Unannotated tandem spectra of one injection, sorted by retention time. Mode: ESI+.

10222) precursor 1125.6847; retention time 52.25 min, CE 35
865.4358: 4, 995.5267: 5, 996.5554: 9, 1039.6360: 7, 1065.7964: 7, 1066.7635: 54, 1067.6073: 100, 1068.5209: 5, 1106.5511: 9, 1107.5710: 34

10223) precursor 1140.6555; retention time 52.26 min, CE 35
1010.4581: 6, 1011.5063: 5, 1053.5686: 4, 1054.5481: 4, 1081.5630: 94, 1082.5033: 100, 1083.5886: 4, 1121.4901: 31, 1122.5338: 41

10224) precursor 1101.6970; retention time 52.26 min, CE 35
391.2989: 3, 485.2568: 16, 486.1967: 7, 504.2357: 5, 598.3525: 3, 607.2252: 11, 647.3086: 26, 665.2114: 100, 745.3088: 3, 873.3612: 3, 892.3228: 6, 1043.4186: 14, 1083.4987: 19

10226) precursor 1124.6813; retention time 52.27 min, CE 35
863.6143: 3, 994.4988: 8, 995.5070: 7, 1037.6351: 5, 1038.5741: 6, 1065.5938: 97, 1066.5679: 100, 1067.5330: 5, 1095.5654: 4, 1096.6001: 3, 1105.5623: 23, 1106.5538: 27

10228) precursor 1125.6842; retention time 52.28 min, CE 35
864.5071: 4, 995.6337: 7, 996.6128: 8, 1038.6287: 5, 1039.6039: 6, 1066.5591: 100, 1067.5620: 93, 1096.5225: 4, 1097.6180: 4, 1106.5712: 22, 1107.5876: 25

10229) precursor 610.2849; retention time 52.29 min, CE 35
174.2008: 3, 195.0940: 18, 224.2203: 4, 236.1187: 9, 365.2352: 15, 366.2596: 6, 368.1924: 10, 397.1933: 100, 398.2159: 22, 434.2231: 3, 436.1300: 12, 448.2270: 99, 449.2071: 24, 549.2481: 7, 577.1965: 26, 578.2059: 9, 592.3169: 3

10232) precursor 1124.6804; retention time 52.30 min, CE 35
863.4680: 3, 864.4657: 3, 994.5332: 7, 995.5251: 9, 1037.5782: 4, 1038.5927: 8, 1065.5880: 82, 1066.5696: 100, 1067.5850: 5, 1096.5798: 3, 1105.5503: 16, 1106.5818: 26

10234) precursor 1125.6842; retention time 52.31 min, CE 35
995.7029: 4, 996.5574: 8, 1039.6042: 7, 1066.5177: 43, 1067.5739: 100, 1068.5698: 5, 1097.6887: 4, 1106.5688: 8, 1107.5869: 29

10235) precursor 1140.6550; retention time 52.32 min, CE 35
1010.4886: 5, 1011.5110: 5, 1053.5293: 4, 1054.5088: 4, 1081.5355: 80, 1082.4849: 100, 1083.5548: 4, 1112.5381: 3, 1121.5833: 29, 1122.5646: 41

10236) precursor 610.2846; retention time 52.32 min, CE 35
174.1289: 3, 195.1272: 16, 236.2184: 8, 365.2327: 12, 366.2568: 4, 368.1673: 9, 397.2006: 88, 398.2531: 21, 434.2131: 4, 436.1552: 12, 448.1904: 100, 449.2952: 20, 549.3391: 8, 577.1965: 20, 578.2136: 8, 592.2538: 4

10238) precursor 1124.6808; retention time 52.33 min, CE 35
863.4044: 3, 864.5385: 4, 994.5510: 5, 995.5370: 9, 1037.4841: 3, 1038.5686: 7, 1065.5093: 61, 1066.5549: 100, 1067.5963: 6, 1096.5906: 4, 1105.5502: 15, 1106.5364: 27

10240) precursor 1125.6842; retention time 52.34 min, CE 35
865.3945: 4, 995.5447: 4, 996.5385: 9, 1039.6200: 7, 1066.0553: 9, 1066.8336: 46, 1067.5947: 100, 1068.5541: 5, 1106.7817: 9, 1107.6411: 30

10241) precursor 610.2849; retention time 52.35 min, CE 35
174.0624: 3, 195.1161: 15, 236.1543: 9, 365.2032: 12, 366.2245: 5, 368.1339: 12, 397.2154: 88, 398.1898: 22, 436.1319: 13, 448.1792: 100, 449.2291: 22, 549.2793: 5, 577.1981: 20, 578.2795: 8

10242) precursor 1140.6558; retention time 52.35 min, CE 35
1011.5553: 4, 1054.5594: 4, 1081.4799: 51, 1082.4994: 100, 1083.5012: 4, 1112.4880: 3, 1121.5167: 19, 1122.5394: 39

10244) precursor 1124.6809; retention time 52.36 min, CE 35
864.4482: 4, 994.5620: 6, 995.5652: 8, 1038.5839: 7, 1065.5574: 49, 1066.5676: 100, 1067.6702: 6, 1105.5773: 9, 1106.5886: 27

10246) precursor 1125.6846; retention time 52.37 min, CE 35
864.3746: 3, 865.4569: 3, 995.7300: 6, 996.5800: 7, 1038.5457: 4, 1039.5739: 8, 1065.9485: 11, 1066.7585: 70, 1067.6074: 100, 1068.6111: 6, 1097.6091: 4, 1106.5455: 13, 1107.5645: 31

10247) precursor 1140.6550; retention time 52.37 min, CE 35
1010.4424: 5, 1011.5774: 5, 1053.5300: 3, 1054.4827: 4, 1081.5781: 88, 1082.5076: 100, 1083.5338: 5, 1111.5437: 4, 1121.5156: 34, 1122.5183: 40

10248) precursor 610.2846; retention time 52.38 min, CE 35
174.1122: 3, 195.1284: 17, 236.2101: 9, 365.2304: 14, 366.2488: 5, 368.2148: 12, 397.2327: 92, 398.2450: 23, 436.1088: 13, 448.1964: 100, 449.2385: 22, 549.3012: 6, 577.1973: 23, 578.1705: 8, 592.2414: 3

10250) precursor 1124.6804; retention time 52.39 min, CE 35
863.3704: 4, 864.4181: 4, 994.4880: 8, 995.5405: 8, 1037.6174: 4, 1038.5817: 6, 1065.5525: 90, 1066.5742: 100, 1067.5403: 6, 1095.5380: 3, 1096.5453: 4, 1105.5748: 21, 1106.6133: 26

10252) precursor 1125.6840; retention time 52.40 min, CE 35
864.4739: 4, 865.5150: 3, 995.6055: 7, 996.5896: 10, 1038.5061: 6, 1039.6094: 9, 1066.0686: 21, 1066.8004: 100, 1067.6431: 97, 1068.5680: 6, 1096.6086: 3, 1097.5613: 4, 1106.6184: 22, 1107.6152: 33

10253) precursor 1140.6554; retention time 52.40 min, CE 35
1010.4851: 3, 1011.4742: 4, 1053.5687: 3, 1054.5579: 5, 1081.5757: 66, 1082.5238: 100, 1083.5000: 5, 1112.4738: 3, 1121.5334: 26, 1122.5182: 40

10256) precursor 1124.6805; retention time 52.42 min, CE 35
994.5341: 3, 995.5898: 8, 1038.5763: 6, 1065.5745: 35, 1066.5576: 100, 1067.5181: 5, 1096.5945: 3, 1105.5726: 8, 1106.5962: 25

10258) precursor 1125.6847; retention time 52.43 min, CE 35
864.4196: 3, 865.4274: 3, 995.6350: 6, 996.5551: 7, 1038.5344: 4, 1039.6285: 7, 1065.7124: 7, 1066.5718: 56, 1067.5461: 100, 1068.6030: 4, 1097.6082: 4, 1106.6587: 12, 1107.5781: 25

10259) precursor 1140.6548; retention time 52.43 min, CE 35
1010.5986: 4, 1011.6356: 5, 1053.5442: 3, 1054.4957: 5, 1081.5763: 68, 1082.5051: 100, 1083.4368: 4, 1121.5610: 24, 1122.5342: 41

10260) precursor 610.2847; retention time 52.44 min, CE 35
195.0861: 18, 236.1782: 9, 365.2208: 15, 366.2810: 5, 368.1325: 10, 397.1635: 97, 398.2358: 21, 434.2750: 3, 436.1013: 15, 448.1473: 100, 449.1638: 24, 549.3058: 5, 577.2214: 24, 578.2488: 8, 592.2372: 4

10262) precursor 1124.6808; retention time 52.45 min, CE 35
864.4694: 4, 949.4133: 4, 995.5481: 7, 1038.5940: 6, 1065.6350: 25, 1066.5533: 100, 1067.6851: 7, 1096.6155: 4, 1105.7158: 6, 1106.5826: 28

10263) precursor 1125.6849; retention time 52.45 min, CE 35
995.6819: 4, 996.5535: 9, 1039.5126: 6, 1066.5405: 30, 1067.5526: 100, 1068.6317: 5, 1097.6416: 3, 1106.6851: 5, 1107.6113: 27

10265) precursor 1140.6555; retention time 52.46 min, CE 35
1010.3373: 3, 1011.4353: 5, 1054.4976: 4, 1081.4780: 59, 1082.4939: 100, 1083.5801: 5, 1121.5957: 25, 1122.5605: 34

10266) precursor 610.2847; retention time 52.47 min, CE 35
174.0722: 4, 195.1091: 17, 236.1761: 9, 365.2178: 14, 366.2729: 4, 368.2155: 10, 397.2376: 93, 398.2329: 21, 434.1943: 3, 436.1035: 14, 437.1793: 3, 448.1768: 100, 449.2278: 23, 549.2505: 5, 577.2245: 21, 578.2102: 9

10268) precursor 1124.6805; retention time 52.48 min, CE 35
863.3656: 4, 864.5095: 3, 994.5205: 6, 995.5293: 9, 1037.5793: 4, 1038.5911: 6, 1065.5371: 64, 1066.5432: 100, 1067.5151: 6, 1096.5571: 3, 1105.5225: 14, 1106.5629: 25

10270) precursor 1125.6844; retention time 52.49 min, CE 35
995.5767: 6, 996.5260: 7, 1038.4971: 4, 1039.5837: 7, 1066.4910: 73, 1067.5316: 100, 1068.6060: 4, 1097.6635: 3, 1106.5325: 16, 1107.5974: 27

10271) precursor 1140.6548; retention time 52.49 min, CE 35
1011.5408: 5, 1054.6123: 5, 1081.5837: 35, 1082.5192: 100, 1083.5677: 5, 1121.6799: 15, 1122.5909: 37

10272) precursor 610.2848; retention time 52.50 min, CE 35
174.0953: 3, 195.0884: 17, 224.2359: 3, 236.1288: 8, 336.1024: 3, 365.2048: 12, 366.2128: 6, 368.2358: 10, 397.2167: 89, 398.2404: 24, 436.1044: 13, 437.2148: 3, 448.1961: 100, 449.2313: 24, 549.2365: 4, 577.2292: 21, 578.1951: 8, 592.3035: 3

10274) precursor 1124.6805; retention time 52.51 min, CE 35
864.4559: 3, 994.8198: 3, 995.6199: 7, 1038.5814: 7, 1065.7708: 38, 1066.6239: 100, 1067.5627: 8, 1096.5645: 4, 1105.5898: 6, 1106.5974: 31

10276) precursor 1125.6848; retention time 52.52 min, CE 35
864.4698: 3, 865.5800: 3, 995.6068: 3, 996.5609: 7, 1038.5590: 3, 1039.5796: 6, 1066.5527: 46, 1067.5736: 100, 1068.6052: 6, 1097.6304: 3, 1106.8037: 11, 1107.6307: 23

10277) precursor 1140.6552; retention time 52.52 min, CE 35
1011.5154: 5, 1054.5243: 5, 1081.6248: 56, 1082.5457: 100, 1083.6038: 7, 1121.5308: 18, 1122.5781: 48, 1123.5433: 4

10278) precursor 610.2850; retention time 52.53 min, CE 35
174.1142: 3, 192.2305: 3, 195.1401: 17, 224.2396: 4, 236.1986: 9, 365.2099: 15, 366.1996: 4, 368.1891: 13, 397.2067: 87, 398.3051: 22, 436.1723: 13, 448.1462: 100, 449.1823: 25, 549.2314: 4, 577.2526: 24, 578.3444: 9, 591.1729: 3

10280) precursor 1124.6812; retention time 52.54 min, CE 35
864.4841: 4, 994.4973: 6, 995.5309: 8, 1037.5475: 3, 1038.6394: 5, 1065.5348: 60, 1066.5778: 100, 1067.5967: 5, 1096.5300: 4, 1105.5331: 15, 1106.5798: 25

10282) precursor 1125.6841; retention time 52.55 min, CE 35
995.8276: 4, 996.5668: 7, 1039.5723: 8, 1066.6958: 27, 1067.5840: 100, 1068.5547: 6, 1097.6313: 3, 1106.7139: 4, 1107.6180: 28

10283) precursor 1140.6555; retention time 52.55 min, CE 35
1010.3854: 4, 1011.4202: 5, 1053.4977: 4, 1054.5210: 4, 1081.5063: 77, 1082.5059: 100, 1083.5149: 5, 1121.6421: 32, 1122.5220: 38

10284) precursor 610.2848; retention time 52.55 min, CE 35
195.0822: 18, 236.1199: 9, 365.2469: 13, 366.3298: 5, 368.1605: 10, 397.2081: 91, 398.2454: 21, 436.1251: 13, 448.1863: 100, 449.2163: 20, 549.2745: 4, 577.2162: 21, 578.2314: 8

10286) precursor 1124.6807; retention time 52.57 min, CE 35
864.4421: 4, 995.5933: 9, 1038.5912: 6, 1065.7483: 21, 1066.5675: 100, 1067.6359: 11, 1096.5740: 4, 1106.5981: 29

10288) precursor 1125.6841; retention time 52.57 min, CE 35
995.7471: 3, 996.5808: 8, 1039.6040: 6, 1065.6572: 3, 1066.6942: 32, 1067.5887: 100, 1068.5935: 6, 1097.6118: 5, 1106.7351: 6, 1107.5911: 29

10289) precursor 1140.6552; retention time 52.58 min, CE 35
1011.4609: 6, 1054.5298: 3, 1081.4961: 39, 1082.4760: 100, 1083.5273: 6, 1121.6431: 18, 1122.5464: 38, 1123.5317: 4

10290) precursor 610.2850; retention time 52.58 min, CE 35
174.1380: 4, 195.0698: 15, 236.1507: 7, 365.1084: 12, 366.2218: 7, 368.1484: 10, 397.2288: 87, 398.2499: 24, 436.0659: 12, 448.1620: 100, 449.2050: 25, 549.4082: 5, 577.2476: 21, 578.2693: 7, 592.2873: 3

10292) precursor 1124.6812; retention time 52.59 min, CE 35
864.4486: 4, 949.6848: 3, 995.6167: 8, 1038.5208: 5, 1065.7062: 28, 1066.5667: 100, 1067.6246: 7, 1096.6189: 4, 1105.8601: 6, 1106.6305: 28

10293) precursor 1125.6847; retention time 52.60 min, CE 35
864.4386: 4, 995.7728: 8, 996.6272: 5, 1038.6006: 6, 1039.6169: 5, 1066.5586: 100, 1067.5562: 85, 1068.5199: 3, 1096.6360: 3, 1106.5848: 23, 1107.5753: 24

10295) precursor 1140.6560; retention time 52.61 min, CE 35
1010.4382: 4, 1011.5171: 5, 1054.5199: 5, 1081.5194: 61, 1082.4966: 100, 1083.5212: 7, 1112.5731: 3, 1121.4832: 23, 1122.5021: 42

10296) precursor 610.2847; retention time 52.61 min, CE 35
195.1038: 16, 224.1970: 3, 236.0909: 9, 365.2028: 13, 366.3098: 5, 368.1894: 10, 369.2383: 4, 397.2073: 92, 398.2263: 24, 436.1319: 15, 448.2104: 100, 449.2034: 24, 549.3741: 5, 577.2102: 22, 578.2531: 7, 581.2826: 3, 591.2334: 3, 592.2075: 3

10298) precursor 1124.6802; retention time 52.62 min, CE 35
863.4080: 4, 864.4615: 4, 994.5771: 9, 995.5905: 9, 1037.5591: 5, 1038.5732: 7, 1065.6016: 98, 1066.5483: 100, 1067.5747: 3, 1095.6016: 3, 1096.6084: 4, 1105.5980: 23, 1106.5873: 27

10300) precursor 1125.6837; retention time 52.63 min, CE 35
864.4644: 3, 995.6987: 7, 996.6190: 7, 1038.6482: 5, 1039.6224: 7, 1066.5779: 91, 1067.5736: 100, 1068.5867: 4, 1097.7092: 3, 1106.5962: 20, 1107.6116: 27

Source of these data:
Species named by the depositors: Spinacia oleracea
MS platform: LTQ-FT (Thermo Fisher Scientific)
Sample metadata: cultivar: Wasesaradaakari; tissue: leaf; organism: Spinacia oleracea
Repository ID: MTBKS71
